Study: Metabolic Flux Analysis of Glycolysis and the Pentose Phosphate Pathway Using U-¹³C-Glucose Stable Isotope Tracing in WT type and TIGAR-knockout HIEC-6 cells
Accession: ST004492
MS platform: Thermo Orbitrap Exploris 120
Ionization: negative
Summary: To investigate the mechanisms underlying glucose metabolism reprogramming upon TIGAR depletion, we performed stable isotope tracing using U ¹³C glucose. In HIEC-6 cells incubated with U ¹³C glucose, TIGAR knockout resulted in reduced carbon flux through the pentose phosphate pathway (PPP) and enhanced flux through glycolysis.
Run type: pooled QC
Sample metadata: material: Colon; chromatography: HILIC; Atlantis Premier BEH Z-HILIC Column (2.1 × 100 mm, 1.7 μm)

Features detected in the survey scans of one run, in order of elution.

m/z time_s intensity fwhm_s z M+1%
121.0156 523 2.2e5 6 - -
99.9258 523 2.0e5 3 - -
118.0159 523 1.7e5 2 - -
112.9856 523 1.2e5 2 - -
80.0016 523 2.4e5 3 - -
98.9490 523 2.0e5 4 - -
145.0268 523 1.7e5 8 - -
109.0156 523 1.4e5 3 - -
104.0129 523 1.2e5 5 - -
83.0251 523 9.4e4 5 - -
112.9993 523 8.2e4 6 - -
74.0247 523 4.6e4 12 - -
119.0237 524 1.2e5 91 - -
92.0128 524 8.9e4 11 1 12
114.9493 524 5.9e4 5 - -
76.9700 524 5.7e4 20 - -
134.8882 524 3.7e4 16 - -
134.0472 524 1.5e5 3 - -
96.9696 524 6.5e4 36 - -
121.0157 525 2.0e5 3 - -
85.0043 525 1.6e5 3 - -
141.9238 525 1.4e5 13 - -
99.9258 525 2.0e5 4 - -
144.0316 525 1.1e5 7 - -
117.0207 525 1.6e5 3 - -
112.9993 525 8.0e4 3 - -
112.9856 526 1.2e5 2 1 2
78.9590 526 6.2e4 34 - -
134.0472 526 1.5e5 3 - -
79.0176 526 6.6e4 8 - -
118.0159 527 1.8e5 17 - -
137.8918 527 1.7e5 3 - -
143.1077 527 8.5e4 2 - -
98.0248 527 5.8e4 7 - -
80.0016 527 2.2e5 2 - -
85.0043 527 1.5e5 3 - -
116.9237 528 8.2e4 13 - -
117.0207 528 1.6e5 3 - -
112.0153 528 1.2e5 19 1 5
112.9994 528 7.1e4 2 - -
99.9258 529 1.9e5 2 - -
141.9238 529 1.5e5 7 - -
136.0265 529 1.2e5 87 - -
108.0316 529 8.1e4 3 - -
100.9461 529 6.4e4 17 - -
82.0285 529 5.3e4 17 - -
119.0363 529 4.3e4 167 - -
84.9906 529 1.8e5 9 1 2
109.0156 529 1.4e5 10 - -
143.1077 529 8.9e4 5 - -
90.0097 529 5.8e4 52 - -
96.0091 529 5.2e4 19 - -
104.0128 530 1.2e5 4 - -
112.9993 530 7.6e4 2 - -
117.9329 530 2.2e4 13 - -
120.0205 530 6.7e4 19 - -
76.9700 530 5.6e4 4 - -
120.0339 530 3.6e4 2 - -
93.0222 530 2.1e4 2 - -
116.9433 530 1.9e4 4 - -
84.9512 531 3.0e4 36 - -
138.8901 531 4.7e4 159 - -
137.8918 531 1.7e5 5 - -
116.9412 531 2.6e4 4 - -
119.9470 532 5.9e4 14 - -
116.9157 532 2.3e4 4 - -
99.9258 532 2.0e5 3 - -
94.9806 532 1.3e5 15 - -
144.0315 532 1.1e5 5 - -
82.9541 532 8.5e4 3 - -
80.0016 533 2.3e5 10 1 5
121.0156 533 2.2e5 7 - -
85.0043 533 1.6e5 6 - -
108.0316 533 8.2e4 10 - -
116.9229 533 7.6e4 5 1 11
116.9724 533 3.4e4 96 - -
100.9461 533 6.1e4 7 - -
120.0346 533 3.6e4 2 - -
98.9490 534 1.9e5 3 - -
92.0129 534 8.3e4 3 1 6
98.0248 534 6.3e4 6 - -
134.0472 535 1.6e5 5 - -
107.0237 535 6.1e4 33 - -
99.9258 535 2.0e5 5 - -
104.0128 535 1.2e5 3 - -
82.9541 535 7.5e4 15 - -
76.9700 535 7.2e4 4 - -
79.0176 535 6.9e4 9 - -
92.9280 535 6.0e4 19 - -
122.0346 535 4.5e4 9 - -
134.8882 535 3.6e4 5 - -
98.9490 535 1.8e5 2 - -
137.8918 535 1.7e5 3 - -
109.0156 535 1.3e5 8 - -
146.9659 535 1.3e5 19 - -
92.0128 535 8.6e4 12 1 6
114.9493 535 6.5e4 2 - -
83.0251 536 8.1e4 5 - -
112.9993 536 7.6e4 6 - -
94.9251 536 5.1e4 20 - -
